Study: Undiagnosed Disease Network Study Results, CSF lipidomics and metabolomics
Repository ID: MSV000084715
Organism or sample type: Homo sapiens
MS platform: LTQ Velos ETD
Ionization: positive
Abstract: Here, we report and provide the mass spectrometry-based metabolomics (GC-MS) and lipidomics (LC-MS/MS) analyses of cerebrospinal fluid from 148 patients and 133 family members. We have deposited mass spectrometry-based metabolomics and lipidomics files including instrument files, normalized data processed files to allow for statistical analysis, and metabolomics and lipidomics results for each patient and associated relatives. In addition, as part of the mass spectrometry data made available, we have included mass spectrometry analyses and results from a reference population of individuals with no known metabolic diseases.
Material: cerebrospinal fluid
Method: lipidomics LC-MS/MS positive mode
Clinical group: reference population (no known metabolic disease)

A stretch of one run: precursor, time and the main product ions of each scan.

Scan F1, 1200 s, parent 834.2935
184.0287 <69>
281.0518 <10>
429.0314 <13>
431.0935 <18>
447.1664 <10>
503.0587 <26>
504.0984 <24>
505.0529 <51>
727.0887 <9>
742.3740 <28>
743.1683 <100>
774.5924 <24>
775.5328 <9>
817.1364 <28>

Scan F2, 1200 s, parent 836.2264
184.0369 <100>
185.0298 <12>
478.3050 <10>
505.1191 <11>
506.1315 <6>
507.1052 <9>
579.2890 <9>
580.3724 <6>
729.1936 <7>
744.2517 <10>
745.2241 <39>
803.0746 <9>
818.4408 <9>
819.2332 <19>

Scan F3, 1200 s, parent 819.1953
184.0598 <13>
478.3937 <39>
625.1063 <29>
699.1385 <51>
712.0728 <31>
713.0938 <100>
728.5303 <38>
729.1840 <86>
758.6826 <26>
759.5300 <88>
760.5659 <21>
787.1660 <62>
801.2596 <59>
803.0994 <25>

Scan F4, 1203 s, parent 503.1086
147.0660 <29>
149.0453 <79>
167.0557 <9>
221.0850 <22>
239.0963 <5>
281.0520 <100>
299.0625 <59>
324.9817 <3>
326.9666 <26>
341.0188 <17>
344.9774 <30>
359.0295 <11>
415.0377 <43>
487.8816 <5>

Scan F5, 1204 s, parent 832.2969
146.9821 <31>
281.0520 <21>
282.0427 <20>
341.0178 <30>
355.0704 <48>
359.0284 <15>
478.3305 <100>
517.2306 <12>
551.5061 <55>
576.2980 <43>
627.5338 <17>
649.5219 <51>
713.4432 <25>
772.5153 <46>

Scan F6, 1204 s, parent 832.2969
281.0545 <11>
355.0709 <10>
371.0645 <10>
429.1289 <26>
445.1067 <10>
478.3404 <18>
503.0705 <62>
519.0952 <6>
576.3676 <15>
649.5223 <7>
739.7483 <6>
741.0742 <100>
772.5449 <30>
773.5027 <40>

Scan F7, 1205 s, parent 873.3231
264.2124 <7>
265.2704 <3>
530.4305 <10>
531.5287 <4>
548.5000 <11>
549.4973 <5>
689.4302 <5>
772.4929 <3>
813.4903 <100>
814.5347 <68>

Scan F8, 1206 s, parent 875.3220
379.7373 <8>
532.6589 <10>
619.4351 <9>
687.4614 <10>
691.5950 <9>
692.6270 <8>
698.4999 <8>
756.4060 <33>
757.6299 <11>
805.2524 <8>
814.7684 <17>
815.5174 <100>
816.4730 <77>
860.6562 <8>

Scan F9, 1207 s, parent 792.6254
104.1073 <18>
125.0001 <4>
146.9815 <2>
184.0740 <100>
262.2534 <14>
478.3303 <8>
479.3204 <2>
596.9656 <2>
669.7546 <2>
700.7742 <2>
733.5149 <3>
738.1179 <2>
774.5801 <5>

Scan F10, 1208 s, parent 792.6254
184.0630 <23>
478.3666 <17>
504.3066 <9>
612.6434 <23>
651.4790 <48>
664.3878 <11>
733.4890 <60>
734.5489 <53>
753.5858 <10>
762.4987 <17>
763.3505 <6>
774.5332 <100>
775.5910 <10>
792.6238 <38>

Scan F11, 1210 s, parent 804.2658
237.0619 <16>
533.1091 <2>
754.5815 <14>
755.2622 <100>

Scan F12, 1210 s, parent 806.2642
163.0611 <3>
223.0653 <2>
237.0802 <100>
238.0807 <27>
239.0768 <26>
311.0990 <5>
312.1002 <3>
313.0963 <3>

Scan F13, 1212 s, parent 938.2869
149.0452 <15>
207.0335 <6>
221.0848 <9>
223.0644 <14>
225.0439 <13>
237.0801 <67>
266.9999 <22>
281.0521 <34>
285.0106 <34>
299.0624 <22>
341.0189 <55>
355.0709 <100>
359.0298 <34>
429.0900 <12>

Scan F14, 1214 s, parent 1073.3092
281.0560 <12>
355.1063 <20>
356.0933 <7>
357.0853 <10>
371.0525 <10>
429.0738 <9>
447.0349 <7>
502.9993 <13>
505.1454 <7>
1023.1284 <6>
1036.9924 <8>
1038.4382 <44>
1039.2889 <100>
1048.3796 <7>

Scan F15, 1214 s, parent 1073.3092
267.0540 <7>
341.1488 <8>
341.9631 <5>
355.1722 <27>
356.0755 <16>
371.1333 <10>
429.1744 <17>
430.1001 <7>
446.1634 <5>
503.1269 <8>
504.2023 <8>
799.2098 <8>
1037.0829 <18>
1038.1857 <100>

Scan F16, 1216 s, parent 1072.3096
266.9642 <9>
281.0656 <31>
341.0560 <8>
355.0582 <26>
415.0924 <5>
429.0669 <21>
445.1718 <13>
503.1652 <22>
577.1747 <6>
799.0990 <6>
1021.1972 <6>
1034.5989 <4>
1036.2578 <14>
1037.1659 <100>

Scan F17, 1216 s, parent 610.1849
147.0663 <7>
149.0455 <18>
221.0852 <39>
239.0959 <10>
267.0000 <18>
281.0524 <27>
285.0108 <29>
299.0628 <16>
326.9669 <5>
344.9778 <5>
355.0712 <100>
400.9860 <20>
415.0386 <10>
418.9967 <5>

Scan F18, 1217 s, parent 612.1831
149.0454 <22>
221.0850 <37>
222.0858 <10>
223.0814 <14>
281.0522 <17>
283.0494 <15>
285.0105 <18>
287.0078 <16>
299.0626 <11>
355.0710 <61>
356.0717 <39>
357.0689 <100>
402.9837 <19>
417.0358 <13>

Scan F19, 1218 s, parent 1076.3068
281.1509 <7>
327.1135 <7>
355.1757 <25>
356.1495 <11>
357.2435 <14>
429.0894 <10>
446.8808 <11>
448.2883 <7>
498.8599 <8>
505.2023 <7>
1024.5656 <8>
1040.0356 <29>
1041.2506 <100>
1057.9381 <7>

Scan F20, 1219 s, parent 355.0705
266.9898 <100>
267.9648 <3>
269.0550 <6>
284.9819 <19>
339.1129 <8>

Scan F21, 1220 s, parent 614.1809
221.0235 <3>
223.1001 <4>
282.9811 <5>
285.1013 <3>
355.0565 <19>
356.0765 <27>
357.0329 <100>
358.0781 <48>
359.0489 <69>
373.1016 <5>
374.1328 <3>
375.0954 <5>
581.0959 <11>
597.1669 <8>

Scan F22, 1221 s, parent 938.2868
149.0452 <19>
221.0851 <11>
223.0641 <13>
225.0440 <11>
237.0804 <74>
267.0001 <25>
281.0522 <42>
285.0104 <33>
299.0626 <19>
341.0188 <55>
355.0711 <100>
359.0291 <28>
429.0885 <13>
894.5790 <4>

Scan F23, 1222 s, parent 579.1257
221.1133 <39>
222.1009 <36>
223.1055 <49>
281.1650 <24>
283.0882 <35>
355.0170 <36>
356.0707 <32>
356.9807 <100>
415.2128 <12>
416.4174 <18>
417.0577 <72>
491.0860 <34>
563.2344 <11>
571.1494 <19>

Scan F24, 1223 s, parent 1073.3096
221.1351 <5>
268.1031 <6>
268.8895 <8>
281.0581 <13>
296.8960 <17>
355.2736 <27>
429.1399 <19>
431.2325 <12>
446.1971 <9>
503.2000 <8>
578.0751 <10>
579.2405 <6>
1036.6292 <7>
1039.1346 <100>

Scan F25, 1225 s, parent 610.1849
147.0662 <4>
149.0454 <13>
221.0852 <33>
239.0960 <8>
267.0001 <12>
281.0523 <22>
285.0108 <20>
299.0627 <12>
326.9666 <3>
344.9778 <4>
355.0711 <100>
400.9859 <16>
415.0383 <10>
418.9966 <4>

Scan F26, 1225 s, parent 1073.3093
265.0374 <13>
281.0995 <23>
298.2256 <6>
355.1871 <42>
356.1122 <8>
371.1115 <15>
372.1734 <11>
374.1942 <12>
429.0214 <15>
430.1099 <57>
445.1723 <38>
503.0971 <11>
1036.3446 <36>
1038.4215 <100>

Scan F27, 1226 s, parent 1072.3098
221.2346 <7>
248.9789 <12>
281.1776 <17>
355.2174 <54>
429.1790 <30>
463.0341 <6>
576.8181 <7>
577.6307 <4>
724.5496 <6>
815.2827 <11>
1035.0953 <23>
1036.3660 <25>
1037.2876 <100>
1043.4392 <7>

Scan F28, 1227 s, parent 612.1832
149.0453 <19>
221.0850 <34>
223.0816 <13>
266.9998 <11>
281.0521 <16>
283.0490 <15>
285.0106 <17>
287.0077 <14>
299.0621 <12>
355.0709 <62>
356.0715 <36>
357.0687 <100>
402.9833 <20>
417.0362 <12>

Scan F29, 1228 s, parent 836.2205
184.0401 <13>
552.3673 <2>
713.0739 <4>
728.2668 <2>
729.1393 <5>
775.5579 <4>
776.6570 <15>
777.6019 <4>
801.0949 <8>
803.2186 <3>
817.7960 <6>
819.0563 <100>

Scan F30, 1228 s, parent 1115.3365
437.5245 <6>
604.7685 <37>
780.6596 <16>
782.7412 <14>
798.7728 <7>
808.6644 <24>
817.7807 <13>
833.7958 <16>
844.4153 <9>
852.6143 <51>
863.6984 <7>
949.2147 <28>
968.7019 <12>
1027.0320 <100>

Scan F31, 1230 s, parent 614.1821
149.0453 <18>
221.0852 <25>
222.0854 <14>
223.0816 <21>
268.9961 <14>
283.0496 <21>
287.0078 <20>
355.0711 <15>
356.0721 <25>
357.0685 <100>
358.0694 <42>
359.0667 <65>
402.9820 <15>
404.9806 <17>

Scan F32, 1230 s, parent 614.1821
221.1095 <5>
223.0142 <3>
281.1300 <4>
283.0539 <6>
355.0411 <25>
356.0562 <31>
357.0793 <100>
358.0586 <44>
359.0184 <68>
373.1499 <4>
375.1837 <4>
580.5060 <3>
581.1904 <17>
597.0971 <12>

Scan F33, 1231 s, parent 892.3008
281.0078 <5>
355.0085 <58>
371.2097 <10>
429.0316 <14>
445.0323 <9>
503.0958 <24>
519.0425 <5>
526.3233 <8>
577.0357 <14>
593.1190 <4>
815.0068 <100>
832.6013 <24>
833.5947 <18>
834.6854 <8>

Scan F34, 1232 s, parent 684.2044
147.0660 <33>
149.0453 <84>
221.0849 <100>
225.0436 <25>
239.0955 <27>
281.0518 <23>
285.0108 <17>
299.0626 <12>
341.0186 <38>
355.0710 <25>
359.0304 <24>
400.9855 <71>
418.9967 <17>
475.0048 <36>

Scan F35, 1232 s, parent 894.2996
355.0804 <43>
356.0826 <20>
357.1652 <26>
371.1756 <10>
504.1420 <8>
505.1182 <11>
579.1725 <13>
808.7566 <30>
809.7901 <27>
815.4398 <12>
816.4133 <25>
817.2560 <100>
833.7678 <13>
834.7780 <8>

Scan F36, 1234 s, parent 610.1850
147.0660 <5>
149.0453 <14>
221.0849 <34>
239.0957 <9>
266.9997 <13>
281.0520 <22>
285.0105 <21>
299.0624 <13>
326.9664 <3>
344.9775 <3>
355.0707 <100>
400.9856 <16>
415.0381 <12>
418.9962 <4>

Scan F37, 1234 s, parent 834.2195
146.9822 <55>
147.9858 <3>
341.3058 <6>
342.3090 <5>
489.2406 <3>
490.2427 <3>
627.5302 <2>
628.5406 <14>
649.5170 <14>
650.5218 <100>
651.5286 <6>
774.5148 <14>

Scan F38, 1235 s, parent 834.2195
650.5846 <11>
651.5705 <4>
773.6113 <8>
774.6028 <100>
775.5751 <30>
817.1405 <3>

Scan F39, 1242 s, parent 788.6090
184.0544 <100>
185.0494 <25>
186.0286 <9>
729.5651 <2>

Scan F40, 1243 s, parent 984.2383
808.6588 <3>
846.3051 <2>
860.2157 <3>
862.1830 <3>
877.2112 <4>
878.1032 <12>
934.1605 <19>
948.7757 <3>
950.1111 <100>

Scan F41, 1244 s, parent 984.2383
787.0498 <5>
808.6502 <4>
845.1578 <3>
859.1602 <4>
861.1780 <3>
877.0825 <19>
933.2186 <22>
947.7391 <2>
949.1471 <100>
967.0775 <2>

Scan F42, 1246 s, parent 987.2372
789.1442 <4>
790.0493 <5>
808.6383 <5>
848.1865 <4>
861.7882 <2>
864.2176 <4>
878.1359 <5>
879.1577 <11>
880.2466 <27>
936.1208 <31>
950.7000 <6>
952.1428 <100>
952.8971 <4>
969.9354 <5>

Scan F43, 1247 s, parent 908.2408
149.0454 <8>
207.0331 <5>
223.0645 <19>
225.0437 <12>
266.9999 <18>
281.0522 <40>
285.0107 <27>
299.0628 <23>
341.0190 <38>
355.0711 <100>
359.0300 <24>
371.1027 <5>
415.0382 <3>
429.0901 <11>

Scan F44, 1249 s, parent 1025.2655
808.5410 <100>
809.6766 <54>
935.1085 <90>
937.0224 <50>
939.6868 <55>
940.5092 <50>
942.6105 <95>
965.4758 <66>
966.6398 <95>
988.6132 <56>
989.8281 <49>
1007.0563 <48>
1007.8305 <61>
1009.2363 <72>

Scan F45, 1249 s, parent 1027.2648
491.4708 <30>
742.3594 <33>
808.6102 <48>
809.6876 <38>
885.0601 <28>
937.3273 <46>
941.5861 <29>
942.5388 <100>
944.6533 <31>
945.6619 <32>
964.5010 <26>
968.6985 <35>
969.5555 <66>
991.5978 <85>

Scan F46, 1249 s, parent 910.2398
223.0645 <26>
225.0442 <17>
266.9997 <21>
281.0521 <44>
283.0490 <15>
285.0105 <38>
299.0627 <27>
341.0183 <40>
342.0190 <20>
343.0167 <20>
355.0710 <100>
356.0719 <48>
357.0681 <56>
359.0294 <22>

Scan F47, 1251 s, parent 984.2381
771.1919 <4>
787.0443 <14>
845.1077 <8>
859.1874 <5>
861.0831 <8>
875.5081 <2>
877.0317 <58>
877.7568 <2>
933.0883 <35>
947.8425 <6>
949.1168 <100>
966.2314 <3>
967.0630 <5>

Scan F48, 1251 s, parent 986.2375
773.0248 <8>
787.2097 <4>
789.1750 <12>
846.6478 <5>
847.2663 <5>
861.2198 <5>
863.2232 <9>
877.4709 <5>
878.5220 <14>
879.2906 <51>
935.1729 <34>
950.0234 <8>
951.1946 <100>
969.4007 <8>

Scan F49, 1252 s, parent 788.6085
184.0700 <100>
185.0210 <28>
186.0945 <9>
729.3991 <3>
771.6620 <3>

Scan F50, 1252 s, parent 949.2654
757.1061 <6>
771.1566 <5>
798.7325 <18>
799.6379 <12>
808.5398 <10>
809.6509 <5>
845.1290 <51>
859.0692 <11>
864.5546 <5>
889.2318 <8>
890.5529 <4>
931.1624 <6>
931.8000 <20>
933.1353 <100>

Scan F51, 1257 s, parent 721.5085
184.0472 <46>
375.3839 <20>
376.1910 <29>
387.3784 <26>
525.8532 <35>
536.3245 <35>
636.9507 <36>
638.9633 <27>
657.5162 <53>
661.4655 <35>
663.4813 <82>
677.2181 <22>
703.7133 <100>
704.7083 <50>

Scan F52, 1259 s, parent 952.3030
147.0662 <6>
149.0456 <17>
207.0326 <6>
221.0848 <11>
223.0639 <12>
225.0437 <16>
267.0000 <20>
281.0521 <36>
285.0108 <39>
299.0618 <20>
341.0191 <51>
355.0710 <100>
359.0295 <33>
429.0894 <14>

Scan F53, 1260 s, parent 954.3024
355.0847 <21>
356.1456 <13>
357.1284 <14>
373.1212 <5>
429.0443 <36>
430.0794 <26>
431.1032 <33>
445.1098 <6>
447.1992 <6>
505.1456 <7>
521.2209 <5>
889.3634 <5>
890.5819 <37>
891.2701 <100>

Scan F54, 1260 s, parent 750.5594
125.0001 <3>
184.0739 <100>
185.0773 <21>
186.0781 <5>
495.2376 <2>
551.3284 <3>

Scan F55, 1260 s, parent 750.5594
184.0296 <100>
185.1473 <16>
186.0980 <3>
373.1205 <3>
387.2682 <3>
625.5922 <9>
626.4976 <20>
651.6064 <3>
663.5536 <25>
664.4907 <4>
665.4315 <4>
707.2075 <3>
732.5497 <6>
750.5566 <92>

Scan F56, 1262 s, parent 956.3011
355.1104 <8>
356.1026 <10>
357.0684 <12>
429.0055 <16>
430.1149 <13>
431.0774 <23>
432.0765 <13>
433.0903 <9>
446.2130 <4>
447.1447 <4>
448.2455 <5>
890.8845 <4>
892.0449 <16>
893.1564 <100>

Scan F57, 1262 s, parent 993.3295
519.1749 <18>
770.0689 <21>
819.7962 <20>
837.2471 <16>
860.2908 <22>
861.0545 <19>
896.6804 <17>
905.2488 <58>
932.3934 <33>
934.5730 <16>
956.5527 <24>
961.0441 <23>
975.8452 <100>
976.7440 <29>

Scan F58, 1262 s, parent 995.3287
417.3296 <26>
429.1688 <16>
656.3328 <14>
807.5251 <22>
852.5364 <76>
853.8313 <15>
891.1749 <15>
891.8716 <17>
894.4634 <20>
910.6157 <32>
936.7255 <100>
937.8258 <44>
958.9332 <13>
959.7974 <15>

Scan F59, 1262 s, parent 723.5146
598.6274 <3>
599.5873 <11>
607.5813 <3>
608.4763 <6>
661.2672 <3>
663.4910 <45>
664.4696 <100>
665.2093 <5>
705.4713 <22>
706.5925 <23>

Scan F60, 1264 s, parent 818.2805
207.0509 <2>
237.0778 <16>
251.0931 <2>
429.1033 <3>
503.1140 <7>
533.2204 <2>
741.2440 <5>
755.1914 <100>
759.6188 <11>
769.3326 <3>
